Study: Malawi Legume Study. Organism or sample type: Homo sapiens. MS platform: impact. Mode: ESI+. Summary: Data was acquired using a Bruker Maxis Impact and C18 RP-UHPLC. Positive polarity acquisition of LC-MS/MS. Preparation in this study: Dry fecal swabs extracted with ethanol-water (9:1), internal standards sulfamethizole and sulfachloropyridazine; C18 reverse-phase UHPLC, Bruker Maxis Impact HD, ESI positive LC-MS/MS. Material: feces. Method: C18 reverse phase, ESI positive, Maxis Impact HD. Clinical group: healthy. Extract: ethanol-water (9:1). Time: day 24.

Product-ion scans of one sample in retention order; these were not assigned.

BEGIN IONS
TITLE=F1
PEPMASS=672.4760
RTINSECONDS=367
192.109 1
256.133 2
346.228 10
346.729 4
347.230 1
349.236 100
350.239 14
425.223 1
509.352 11
509.854 7
510.355 2
END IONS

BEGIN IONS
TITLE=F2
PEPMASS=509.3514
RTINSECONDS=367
120.025 2
183.109 2
192.111 10
201.114 3
219.014 2
256.136 5
265.144 2
307.157 4
323.187 2
346.228 100
346.729 45
347.229 11
347.730 1
348.221 3
365.201 4
366.740 4
425.221 3
509.352 5
END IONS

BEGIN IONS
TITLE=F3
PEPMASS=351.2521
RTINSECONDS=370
158.999 1
349.137 1
349.236 43
349.745 1
351.251 100
END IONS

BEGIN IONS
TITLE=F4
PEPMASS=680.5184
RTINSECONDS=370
349.236 11
350.239 3
351.251 100
352.254 22
353.257 3
512.877 1
END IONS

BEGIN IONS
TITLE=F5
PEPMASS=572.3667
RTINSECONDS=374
95.086 5
192.112 3
205.048 4
219.013 3
259.136 3
309.235 3
313.278 4
328.208 3
347.189 7
358.223 4
388.239 100
388.739 38
389.241 17
389.741 4
407.208 6
467.231 4
495.781 3
572.363 4
END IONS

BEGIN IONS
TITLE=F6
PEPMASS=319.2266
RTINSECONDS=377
81.072 7
109.088 7
111.116 10
114.094 12
169.102 7
181.125 15
182.107 9
197.109 8
198.970 8
215.172 8
243.076 7
245.217 7
251.211 7
257.223 8
303.265 13
311.200 11
316.285 8
319.225 100
END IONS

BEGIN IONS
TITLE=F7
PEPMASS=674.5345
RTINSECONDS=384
193.125 2
225.114 3
345.241 17
346.272 45
347.217 3
347.279 10
348.242 4
348.280 3
348.740 3
349.238 3
351.252 100
352.257 3
361.265 4
373.273 2
375.240 2
499.361 3
512.880 4
524.379 3
END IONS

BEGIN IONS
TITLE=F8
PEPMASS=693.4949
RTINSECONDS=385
149.136 6
211.213 4
339.217 4
351.252 69
352.251 14
361.270 8
363.213 5
363.253 22
364.264 6
365.135 9
365.231 100
366.235 25
367.272 4
375.254 9
476.107 4
552.540 6
554.492 7
691.396 4
END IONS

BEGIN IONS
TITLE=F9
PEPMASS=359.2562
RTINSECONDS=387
133.104 6
163.081 6
168.111 9
193.115 6
198.029 7
201.162 7
203.882 5
217.071 6
242.052 6
247.163 9
267.227 5
301.124 6
322.274 9
333.168 6
336.106 7
340.240 11
342.278 7
359.254 100
END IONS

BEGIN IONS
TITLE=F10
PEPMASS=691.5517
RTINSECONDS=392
199.136 3
321.210 2
348.245 3
348.747 2
351.252 100
352.256 20
353.256 3
354.261 7
354.764 3
360.282 3
363.288 53
364.291 9
365.134 1
365.296 2
518.392 3
518.896 4
524.412 4
524.914 3
END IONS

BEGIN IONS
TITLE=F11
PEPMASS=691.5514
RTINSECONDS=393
199.135 3
349.236 3
351.188 1
351.252 97
352.256 19
353.256 2
354.262 9
354.764 3
360.279 8
360.782 3
363.288 100
364.292 21
365.305 1
524.413 5
524.914 4
525.408 2
688.382 2
688.885 2
END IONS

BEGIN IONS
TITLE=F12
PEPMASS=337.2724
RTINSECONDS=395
87.049 1
126.029 1
161.013 1
195.094 1
217.198 2
230.149 1
261.256 2
277.186 1
279.223 1
281.204 1
293.212 1
297.276 1
310.783 1
321.252 1
323.226 1
335.129 1
335.299 1
337.273 100
END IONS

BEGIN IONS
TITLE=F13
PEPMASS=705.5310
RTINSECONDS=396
331.226 1
337.273 15
338.273 3
391.247 100
392.251 23
393.251 3
END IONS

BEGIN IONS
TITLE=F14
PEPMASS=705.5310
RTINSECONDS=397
331.226 2
337.105 2
337.272 12
338.277 2
391.247 100
392.251 26
393.252 4
545.381 2
545.886 1
END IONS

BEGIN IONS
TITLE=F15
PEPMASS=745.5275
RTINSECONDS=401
125.020 1
167.056 1
331.192 2
331.225 5
337.215 1
341.196 1
364.835 1
377.268 20
378.271 3
379.275 3
388.239 3
390.283 1
391.114 1
391.161 2
391.247 100
392.251 24
393.249 2
405.297 3
END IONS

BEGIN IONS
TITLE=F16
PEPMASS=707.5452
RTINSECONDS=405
184.076 2
206.131 2
337.107 2
337.208 3
351.252 3
352.223 2
353.268 100
354.270 14
354.666 3
355.274 2
374.755 2
377.267 81
378.272 22
379.270 3
530.393 4
530.903 2
531.395 2
531.905 2
END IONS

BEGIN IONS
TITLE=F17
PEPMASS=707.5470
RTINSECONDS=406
350.260 5
350.763 2
353.268 56
354.269 10
355.273 2
362.260 3
362.764 2
377.267 100
378.272 20
379.272 3
527.399 5
527.899 2
528.402 1
END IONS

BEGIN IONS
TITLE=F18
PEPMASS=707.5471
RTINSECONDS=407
184.073 2
353.267 34
354.271 7
355.273 1
377.268 100
378.270 22
379.281 3
527.403 2
END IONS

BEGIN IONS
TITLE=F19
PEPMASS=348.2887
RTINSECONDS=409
79.054 2
107.087 2
119.087 4
146.022 1
151.095 3
251.160 1
253.070 1
278.903 1
285.167 1
298.788 2
299.960 1
303.184 13
305.218 1
321.206 1
327.658 2
329.198 1
346.263 3
348.288 100
END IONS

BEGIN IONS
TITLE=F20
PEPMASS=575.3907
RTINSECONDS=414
81.070 3
95.087 3
109.103 3
116.986 3
159.001 3
219.017 8
256.132 3
330.232 3
349.204 10
360.244 11
360.747 4
367.216 3
390.255 100
390.756 59
391.258 15
409.229 10
410.226 3
469.253 3
END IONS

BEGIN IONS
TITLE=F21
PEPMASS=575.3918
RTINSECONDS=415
81.068 4
95.087 9
176.973 4
184.118 7
219.021 4
226.125 11
293.258 5
294.275 3
330.230 8
339.742 3
349.208 14
360.249 11
360.746 8
390.254 100
390.759 60
391.262 21
409.231 14
469.257 4
END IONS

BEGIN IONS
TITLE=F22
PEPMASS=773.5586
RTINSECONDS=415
333.241 2
393.263 100
394.202 1
394.265 21
395.270 3
403.284 91
404.288 16
405.284 4
END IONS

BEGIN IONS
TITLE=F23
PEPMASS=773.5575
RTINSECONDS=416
98.978 1
109.102 1
290.284 1
358.759 1
391.253 2
392.251 2
392.917 1
393.263 100
393.462 1
394.206 2
394.268 18
395.261 3
403.283 65
404.284 16
405.235 2
405.295 8
559.823 1
575.375 1
END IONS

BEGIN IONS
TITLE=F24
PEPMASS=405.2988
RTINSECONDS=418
147.115 1
188.152 1
219.018 2
228.121 1
264.260 1
313.254 2
331.205 1
337.115 1
356.276 1
359.054 1
363.406 1
380.003 2
387.234 1
403.282 30
405.298 100
END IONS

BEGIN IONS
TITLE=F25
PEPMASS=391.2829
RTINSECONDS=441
83.085 7
95.087 7
111.043 8
155.007 7
236.109 6
238.112 10
290.183 8
326.213 6
327.223 7
330.114 7
335.259 8
345.221 8
363.226 35
371.183 9
373.180 7
382.804 6
389.254 9
391.279 100
END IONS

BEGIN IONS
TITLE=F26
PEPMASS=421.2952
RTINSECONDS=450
90.978 4
95.087 1
107.084 1
137.058 1
165.126 1
177.093 1
180.984 1
249.089 1
297.185 1
324.384 1
331.216 3
340.928 1
351.288 7
352.287 2
361.280 1
417.302 1
419.342 1
421.293 100
END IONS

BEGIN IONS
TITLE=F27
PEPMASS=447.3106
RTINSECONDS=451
93.067 2
96.088 2
123.080 2
131.025 2
149.024 2
149.076 2
155.011 2
161.136 3
219.021 4
243.945 3
332.270 2
343.139 2
401.347 2
427.373 3
445.175 2
445.236 10
445.415 2
447.311 100
END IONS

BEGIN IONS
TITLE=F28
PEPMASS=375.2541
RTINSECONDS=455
99.124 11
101.071 9
110.100 10
150.061 7
169.099 9
177.026 10
190.125 9
195.111 7
223.085 7
267.273 7
322.192 7
327.238 14
335.169 7
341.320 7
349.194 9
354.199 13
373.152 7
375.258 100
END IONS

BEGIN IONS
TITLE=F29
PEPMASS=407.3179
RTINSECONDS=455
81.071 12
101.059 6
120.083 7
121.103 7
150.095 9
183.037 7
221.176 12
236.141 10
273.129 7
277.180 7
321.214 9
339.224 31
357.237 11
360.322 12
361.326 8
405.176 9
405.232 10
405.303 100
END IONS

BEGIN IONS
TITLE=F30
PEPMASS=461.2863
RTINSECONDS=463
81.070 16
95.086 7
97.025 11
147.082 6
147.117 7
154.920 8
163.148 8
187.145 7
214.031 6
239.122 8
245.075 7
256.958 8
279.229 9
350.278 7
373.235 6
374.233 7
403.371 6
461.291 100
END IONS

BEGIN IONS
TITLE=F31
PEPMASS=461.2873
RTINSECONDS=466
80.948 5
104.987 7
105.070 7
107.086 9
135.117 8
155.059 6
163.076 6
193.079 8
286.993 13
312.196 7
343.194 6
345.143 6
361.267 5
401.259 7
440.864 6
442.340 6
458.327 6
461.288 100
END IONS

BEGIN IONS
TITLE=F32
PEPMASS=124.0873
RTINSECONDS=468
74.939 3
124.087 100
END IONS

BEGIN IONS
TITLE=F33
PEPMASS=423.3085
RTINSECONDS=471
80.948 6
111.080 10
135.083 9
138.126 6
152.004 9
161.076 9
189.163 8
205.164 7
216.924 9
240.275 9
306.212 6
361.022 6
363.339 7
364.296 7
408.386 16
409.386 14
421.259 12
423.310 100
END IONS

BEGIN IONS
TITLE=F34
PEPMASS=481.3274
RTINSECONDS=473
165.089 16
259.068 6
274.864 6
277.260 6
300.826 7
313.271 8
337.211 8
339.229 100
340.234 33
341.232 9
351.808 6
407.203 7
423.306 11
439.374 7
478.341 6
479.276 6
479.324 8
481.328 41
END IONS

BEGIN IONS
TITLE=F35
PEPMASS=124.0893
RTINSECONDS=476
82.954 2
83.059 3
84.081 2
115.962 1
116.973 2
124.088 100
END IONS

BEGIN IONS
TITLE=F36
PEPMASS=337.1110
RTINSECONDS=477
80.949 91
123.041 55
123.092 45
136.019 57
194.146 38
221.084 42
272.836 40
279.046 70
279.266 38
280.295 30
307.284 34
317.301 49
320.287 49
335.216 34
335.303 100
END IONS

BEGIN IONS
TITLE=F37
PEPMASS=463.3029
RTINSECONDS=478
185.876 8
202.168 10
203.864 7
221.087 10
243.208 7
244.102 10
257.074 7
294.314 18
312.329 8
321.236 8
337.097 8
390.330 10
415.176 8
439.839 9
444.716 10
460.022 9
461.275 10
463.305 100
END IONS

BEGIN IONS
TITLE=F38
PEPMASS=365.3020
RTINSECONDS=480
99.113 5
107.086 6
141.164 4
156.086 5
184.074 4
187.151 3
193.030 4
217.086 4
226.937 3
237.106 4
253.873 4
265.247 4
278.113 3
281.228 4
307.180 3
357.337 5
363.200 4
365.304 100
END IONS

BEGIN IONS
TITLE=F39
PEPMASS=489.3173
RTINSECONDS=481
121.099 3
128.955 8
137.123 5
175.146 4
184.880 5
218.026 6
265.155 5
307.235 5
326.174 4
365.249 4
388.971 4
428.280 4
429.321 4
430.071 5
446.250 4
487.314 8
487.354 11
489.317 100
END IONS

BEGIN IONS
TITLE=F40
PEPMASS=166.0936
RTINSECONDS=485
83.065 11
84.045 8
124.088 100
125.083 12
139.117 7
148.084 9
150.066 4
164.082 5
END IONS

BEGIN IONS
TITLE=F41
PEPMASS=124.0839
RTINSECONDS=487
115.964 2
124.087 100
END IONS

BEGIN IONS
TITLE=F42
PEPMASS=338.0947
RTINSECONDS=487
99.058 11
121.078 10
122.086 15
123.035 12
162.894 7
182.161 9
184.039 11
202.902 8
213.084 12
215.147 18
257.267 22
272.925 9
297.157 9
298.234 15
298.311 100
313.289 8
327.916 8
336.170 10
END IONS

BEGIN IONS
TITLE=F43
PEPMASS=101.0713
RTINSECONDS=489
98.008 7
101.071 100
END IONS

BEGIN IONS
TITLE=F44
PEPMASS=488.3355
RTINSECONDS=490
105.070 7
111.090 9
117.094 14
133.087 9
137.103 9
165.095 8
175.136 7
188.067 10
243.847 10
291.215 8
351.178 9
366.126 9
420.951 8
429.331 13
449.527 14
477.837 9
486.371 9
488.333 100
END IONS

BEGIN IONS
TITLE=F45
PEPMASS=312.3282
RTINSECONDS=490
97.069 7
107.086 6
125.124 6
173.069 6
181.086 9
184.885 6
205.196 4
237.104 5
253.062 5
253.107 5
270.285 4
271.269 7
279.236 5
294.980 5
312.324 100
END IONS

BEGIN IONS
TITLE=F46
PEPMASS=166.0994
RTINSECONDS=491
107.060 6
107.973 8
123.058 5
124.086 100
125.086 12
137.968 6
140.097 10
148.085 10
149.078 6
166.097 68
END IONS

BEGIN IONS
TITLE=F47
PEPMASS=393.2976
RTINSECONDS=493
124.090 7
137.080 11
149.023 100
150.037 9
151.032 6
158.965 6
167.037 18
214.908 6
224.056 7
226.945 7
255.166 9
324.909 7
333.208 6
351.163 6
355.195 6
382.673 7
391.237 6
393.295 56
END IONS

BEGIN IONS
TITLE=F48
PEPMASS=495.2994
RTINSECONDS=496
120.080 6
141.160 4
158.968 5
163.150 5
167.975 4
170.039 4
226.954 5
227.034 4
266.072 5
272.099 7
314.280 4
322.290 6
336.196 5
368.985 5
373.327 4
430.281 4
493.371 4
495.302 100
END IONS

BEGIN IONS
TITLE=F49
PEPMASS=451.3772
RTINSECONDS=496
111.112 6
138.127 11
166.123 16
181.953 6
184.132 37
213.163 4
270.314 29
271.319 9
285.811 5
354.823 4
366.378 5
408.423 13
409.416 4
414.268 4
436.415 100
437.423 9
449.279 7
451.371 58
END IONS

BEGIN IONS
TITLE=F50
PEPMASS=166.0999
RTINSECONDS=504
107.063 6
111.046 7
124.088 79
125.058 5
125.081 6
126.080 5
148.085 6
149.080 7
150.069 7
166.097 100
END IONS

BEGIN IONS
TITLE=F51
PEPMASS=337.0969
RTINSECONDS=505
100.080 77
151.153 68
152.101 84
155.002 61
156.136 65
169.034 100
173.129 58
214.109 65
271.875 65
292.931 61
315.758 68
327.764 61
335.214 65
END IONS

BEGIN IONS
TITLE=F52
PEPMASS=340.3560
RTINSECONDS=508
88.075 11
99.044 3
140.960 2
165.056 4
190.900 3
240.223 3
338.108 7
338.349 7
340.354 100
END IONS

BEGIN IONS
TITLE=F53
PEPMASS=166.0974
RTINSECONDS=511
83.061 10
123.092 5
124.087 89
125.071 4
125.090 4
148.087 6
149.079 4
166.097 100
END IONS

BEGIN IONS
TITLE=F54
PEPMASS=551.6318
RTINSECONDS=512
81.034 5
117.092 6
131.070 4
247.812 5
251.175 5
295.232 6
296.260 5
298.345 6
302.209 7
384.727 5
402.758 6
410.043 5
462.691 5
523.344 4
544.063 5
545.217 6
549.428 5
551.631 100
END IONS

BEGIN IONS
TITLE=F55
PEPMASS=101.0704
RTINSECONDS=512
100.082 6
100.114 18
101.071 100
END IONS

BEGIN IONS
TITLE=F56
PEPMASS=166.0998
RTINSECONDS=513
82.028 6
83.069 7
84.046 4
124.087 100
124.895 6
125.087 13
126.135 4
148.087 14
166.097 85
END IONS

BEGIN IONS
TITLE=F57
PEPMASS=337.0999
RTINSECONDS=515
74.942 1
123.044 1
149.129 2
154.164 2
169.031 1
202.871 2
209.078 1
226.232 2
232.107 2
252.255 1
270.985 1
296.270 2
303.145 1
318.302 2
335.144 1
335.181 2
335.233 1
337.104 100
END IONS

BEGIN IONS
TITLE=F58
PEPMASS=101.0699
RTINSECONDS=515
83.086 4
98.008 7
101.071 100
END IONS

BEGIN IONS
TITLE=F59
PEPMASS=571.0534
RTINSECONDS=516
87.044 6
108.085 7
140.064 5
175.139 8
184.889 10
191.023 9
267.177 6
273.189 8
326.814 6
342.768 7
349.252 6
351.231 6
360.780 6
487.319 5
554.534 6
555.476 6
568.565 24
571.054 100
END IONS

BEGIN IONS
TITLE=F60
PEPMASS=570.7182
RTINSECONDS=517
115.114 4
149.132 4
157.102 10
162.063 4
195.109 4
208.977 6
212.047 4
241.043 4
249.224 4
266.258 4
284.807 6
311.316 4
444.396 5
531.465 7
543.493 4
568.529 5
568.564 6
570.718 100
END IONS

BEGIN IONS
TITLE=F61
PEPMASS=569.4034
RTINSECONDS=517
90.979 48
97.101 81
110.103 62
117.094 60
119.086 78
133.098 53
184.882 62
230.983 60
299.300 59
300.299 50
339.303 78
352.793 72
500.890 69
532.477 100
533.482 59
566.514 57
566.631 83
567.490 71
END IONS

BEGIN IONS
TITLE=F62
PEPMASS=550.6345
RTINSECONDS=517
79.054 2
117.091 3
140.008 2
151.154 2
175.132 6
185.891 3
190.901 3
282.283 3
298.348 11
299.359 3
321.242 2
338.116 2
367.266 3
504.956 2
515.281 2
539.270 2
548.489 2
550.629 100
END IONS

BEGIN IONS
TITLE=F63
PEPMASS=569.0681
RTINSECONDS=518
80.949 63
81.032 56
109.105 47
117.096 70
121.101 75
161.142 52
176.137 69
186.128 54
231.213 90
233.171 53
273.194 41
282.282 81
283.281 70
300.290 100
327.028 41
422.489 43
531.470 90
566.567 52
END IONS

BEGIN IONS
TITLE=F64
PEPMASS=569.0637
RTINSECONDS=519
90.979 64
117.071 44
117.090 49
165.090 54
186.121 53
215.149 78
216.917 49
231.213 57
233.176 100
247.836 74
255.158 49
291.224 56
311.308 62
342.716 43
530.555 57
554.188 56
564.386 50
566.611 44
END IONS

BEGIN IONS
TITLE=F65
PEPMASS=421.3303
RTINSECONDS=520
80.948 7
90.976 8
114.139 6
127.150 13
146.916 8
149.023 23
170.999 5
211.097 8
244.838 6
253.101 7
276.151 7
284.814 16
309.831 8
352.796 12
362.705 7
379.007 6
419.359 11
421.327 100
END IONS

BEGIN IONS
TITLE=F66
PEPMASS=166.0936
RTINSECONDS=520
82.946 7
83.064 14
84.046 14
109.001 8
120.083 6
121.071 5
124.087 100
125.070 10
148.044 7
148.087 23
149.068 6
END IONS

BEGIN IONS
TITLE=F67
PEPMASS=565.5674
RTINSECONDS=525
90.976 22
190.900 12
282.279 71
283.283 21
285.820 11
299.264 16
299.307 11
309.323 15
310.278 17
310.310 100
327.333 19
328.190 10
328.349 10
388.858 10
437.303 16
497.333 11
563.362 35
565.561 81
END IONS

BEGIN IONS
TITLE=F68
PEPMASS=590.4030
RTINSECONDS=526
117.090 7
186.128 5
224.013 5
234.177 4
244.172 4
254.993 5
264.269 6
267.172 4
280.029 5
310.308 5
343.168 5
566.075 5
576.568 4
583.711 5
587.411 4
587.550 90
588.547 12
590.397 100
END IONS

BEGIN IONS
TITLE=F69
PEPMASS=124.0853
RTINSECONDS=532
83.061 1
98.042 1
124.087 100
END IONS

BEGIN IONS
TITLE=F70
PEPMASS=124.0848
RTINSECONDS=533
83.059 2
84.057 1
124.088 100
END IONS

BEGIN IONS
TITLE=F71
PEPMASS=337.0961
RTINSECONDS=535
97.104 100
174.996 67
179.107 79
200.107 64
204.067 73
220.142 58
255.125 70
288.934 70
319.302 76
END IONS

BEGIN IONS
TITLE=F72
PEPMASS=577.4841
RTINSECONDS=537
82.949 5
137.133 4
175.128 4
197.009 5
236.239 8
253.137 5
264.245 5
264.271 16
295.217 10
296.223 4
310.314 7
323.257 9
346.790 7
404.954 6
417.253 5
575.408 7
575.520 4
577.479 100
END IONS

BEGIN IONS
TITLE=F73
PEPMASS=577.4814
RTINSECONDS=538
117.092 8
184.886 6
224.018 4
252.878 4
265.262 6
282.272 6
293.158 5
295.226 20
323.254 11
371.163 5
482.751 4
529.281 4
558.543 4
575.368 4
575.414 26
575.476 5
575.583 4
577.479 100
END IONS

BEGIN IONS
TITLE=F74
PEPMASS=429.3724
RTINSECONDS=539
85.104 4
90.977 12
99.116 4
109.101 6
111.047 4
141.157 4
163.116 4
164.111 6
165.091 39
181.066 4
190.120 3
191.105 3
205.120 6
226.911 4
226.952 13
423.301 3
427.309 21
429.370 100
END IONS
